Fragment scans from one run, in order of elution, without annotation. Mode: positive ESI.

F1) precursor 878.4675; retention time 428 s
[245.114,1000]; [878.467,963]; [876.018,222]; [230.114,210]; [875.518,193]; [876.521,146]; [215.139,138]; [70.065,92]; [310.212,54]; [169.134,51]; [233.097,48]; [355.163,46]; [197.129,45]; [583.328,41]; [217.133,36]; [749.418,32]; [365.220,31]; [544.317,25]

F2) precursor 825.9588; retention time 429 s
[344.183,1000]; [725.421,510]; [227.103,321]; [230.114,281]; [583.326,231]; [331.162,185]; [296.198,180]; [395.267,111]; [199.108,102]; [626.353,95]; [229.118,91]; [70.065,90]; [197.129,87]; [455.268,84]; [397.245,75]; [342.183,65]; [707.412,64]; [496.314,63]

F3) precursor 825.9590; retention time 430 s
[344.182,1000]; [825.958,671]; [725.419,491]; [227.103,306]; [583.325,248]; [230.114,214]; [296.197,179]; [331.162,164]; [395.266,122]; [626.353,113]; [199.108,100]; [455.266,85]; [229.118,79]; [197.129,71]; [707.410,67]; [247.129,66]; [397.246,64]; [342.181,62]

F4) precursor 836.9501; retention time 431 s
[836.950,1000]; [230.113,388]; [344.182,273]; [331.162,193]; [227.103,100]; [296.197,92]; [197.129,74]; [395.268,53]; [119.082,46]; [70.065,41]; [245.113,39]; [825.958,35]; [544.320,32]; [310.213,28]; [280.167,22]

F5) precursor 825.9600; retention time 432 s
[344.182,1000]; [725.418,438]; [227.103,326]; [230.114,276]; [583.325,224]; [331.161,208]; [296.197,178]; [244.129,131]; [626.351,112]; [395.266,111]; [199.107,107]; [455.265,99]; [70.065,91]; [229.118,91]; [197.128,89]; [707.410,81]; [342.181,73]; [397.244,73]

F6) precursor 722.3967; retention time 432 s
[722.395,1000]; [298.176,251]; [199.107,177]; [397.245,156]; [171.112,101]; [344.181,96]; [70.065,87]; [229.156,69]; [369.251,49]; [227.103,45]

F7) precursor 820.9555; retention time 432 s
[820.954,1000]; [360.192,665]; [707.391,279]; [200.139,198]; [263.138,163]; [230.113,155]; [725.417,91]; [70.065,86]; [296.198,35]

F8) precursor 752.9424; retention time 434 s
[360.193,1000]; [263.139,282]; [752.940,193]; [229.154,136]; [70.065,122]; [211.144,84]; [751.422,67]; [183.149,49]; [116.070,46]

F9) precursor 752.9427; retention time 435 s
[360.192,1000]; [263.140,268]; [752.943,187]; [229.154,125]; [70.065,107]; [751.421,73]; [211.144,73]; [183.151,50]; [116.070,43]

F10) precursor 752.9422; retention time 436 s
[360.193,1000]; [263.140,270]; [229.155,160]; [70.065,77]; [751.436,65]; [183.149,62]; [244.128,51]; [459.261,50]; [86.097,39]

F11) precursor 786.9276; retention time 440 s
[230.114,1000]; [786.926,393]; [70.065,194]; [785.426,187]; [365.220,120]; [231.116,112]; [310.214,110]; [211.145,108]; [183.150,89]; [104.052,38]

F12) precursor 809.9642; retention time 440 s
[360.192,1000]; [263.139,220]; [807.441,50]; [70.065,39]; [200.139,38]; [459.260,37]; [215.140,33]; [228.134,28]

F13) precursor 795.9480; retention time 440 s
[215.139,1000]; [316.186,134]; [739.414,129]; [230.113,123]; [70.065,119]; [245.113,73]; [302.148,68]; [155.081,67]; [101.071,49]; [545.292,49]

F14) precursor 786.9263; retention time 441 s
[230.113,1000]; [70.065,140]; [211.144,113]; [310.212,109]; [785.424,106]; [365.219,88]; [473.277,71]; [594.327,42]

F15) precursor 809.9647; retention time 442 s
[360.192,1000]; [263.140,211]; [807.440,67]; [70.065,41]; [215.139,40]; [459.261,39]; [200.140,37]; [229.155,33]; [638.351,28]

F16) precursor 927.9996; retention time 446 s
[927.999,1000]; [344.182,856]; [227.103,197]; [245.114,134]; [229.155,70]; [261.091,44]

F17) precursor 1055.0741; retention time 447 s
[1055.075,1000]; [245.113,289]; [941.512,281]; [200.139,83]; [1043.583,57]; [325.187,40]; [818.958,30]; [355.164,30]; [827.431,30]; [373.173,25]

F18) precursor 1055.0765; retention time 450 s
[1055.075,1000]; [941.512,287]; [245.113,261]; [228.135,78]; [200.139,76]; [1044.084,66]; [308.197,44]; [819.457,42]; [325.189,34]; [827.430,32]; [583.325,29]; [373.171,28]; [849.414,21]; [932.517,20]; [355.163,19]; [636.376,11]

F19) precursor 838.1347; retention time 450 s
[245.113,1000]; [838.135,534]; [653.361,105]; [583.326,93]; [70.065,73]; [827.429,73]; [342.180,70]; [455.267,59]; [229.154,58]; [836.470,51]; [101.071,47]; [453.247,46]; [197.128,33]; [169.134,32]; [296.196,21]

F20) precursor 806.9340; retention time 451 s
[230.114,1000]; [70.065,125]; [611.356,79]; [183.149,67]; [805.432,65]; [365.219,65]; [337.223,62]; [245.115,44]

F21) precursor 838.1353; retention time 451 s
[245.113,1000]; [653.363,100]; [70.065,96]; [583.325,78]; [342.184,65]; [827.429,62]; [453.247,61]; [226.118,49]; [296.198,32]; [197.128,29]; [355.160,25]; [472.294,25]; [148.059,22]

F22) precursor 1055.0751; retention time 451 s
[1055.076,1000]; [245.113,280]; [941.511,272]; [200.139,69]; [1044.083,55]; [818.956,44]; [325.187,40]; [583.326,34]; [827.433,34]; [373.172,34]; [355.161,21]; [849.411,20]

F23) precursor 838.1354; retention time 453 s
[245.113,1000]; [838.134,572]; [583.326,100]; [653.361,97]; [70.065,70]; [342.183,69]; [453.246,62]; [455.267,57]; [827.429,57]; [226.118,51]; [86.097,37]; [229.155,35]; [197.129,34]; [472.294,34]; [355.162,29]; [209.093,22]; [169.133,22]

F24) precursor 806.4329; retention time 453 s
[230.114,1000]; [70.065,129]; [611.356,95]; [337.224,67]; [183.150,60]; [594.328,58]; [213.087,53]; [245.113,40]; [133.060,38]; [774.417,36]

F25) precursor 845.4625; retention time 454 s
[245.113,1000]; [845.464,905]; [843.401,471]; [340.162,133]; [70.065,120]; [453.246,86]; [226.118,72]; [101.071,48]

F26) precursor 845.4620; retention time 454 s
[245.113,1000]; [845.463,972]; [843.402,294]; [340.162,136]; [453.247,89]; [70.065,79]; [226.119,69]; [653.360,59]; [173.128,47]; [211.144,32]

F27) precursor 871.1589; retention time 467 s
[871.158,1000]; [344.182,937]; [245.113,261]; [227.103,253]; [583.323,191]; [653.362,168]; [869.459,114]; [453.246,111]; [340.162,83]; [342.181,83]; [70.065,81]; [199.108,79]; [229.118,67]; [843.486,57]; [247.129,47]; [230.115,44]; [86.096,43]; [472.292,37]

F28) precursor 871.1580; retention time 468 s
[344.182,1000]; [871.157,978]; [227.103,262]; [653.362,161]; [583.326,155]; [245.114,129]; [453.246,127]; [199.108,103]; [340.162,101]; [455.266,87]; [342.182,86]; [70.065,70]; [843.486,61]; [229.119,59]; [472.294,58]; [638.352,51]; [86.097,41]; [425.252,36]

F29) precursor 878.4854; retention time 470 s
[878.484,1000]; [344.182,748]; [227.103,211]; [245.113,157]; [653.365,120]; [453.245,115]; [340.162,94]; [70.065,78]; [199.107,76]; [296.196,62]; [169.134,59]; [230.114,46]; [832.529,46]

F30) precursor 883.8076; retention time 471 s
[883.805,1000]; [344.181,282]; [226.118,144]; [453.245,126]; [173.128,111]; [70.065,91]; [817.434,77]; [199.106,48]

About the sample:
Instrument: impact II
Run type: medium control
Medium: LB
Treatment: untreated control
Extract: solid-phase extraction
Time: 48 h
Title: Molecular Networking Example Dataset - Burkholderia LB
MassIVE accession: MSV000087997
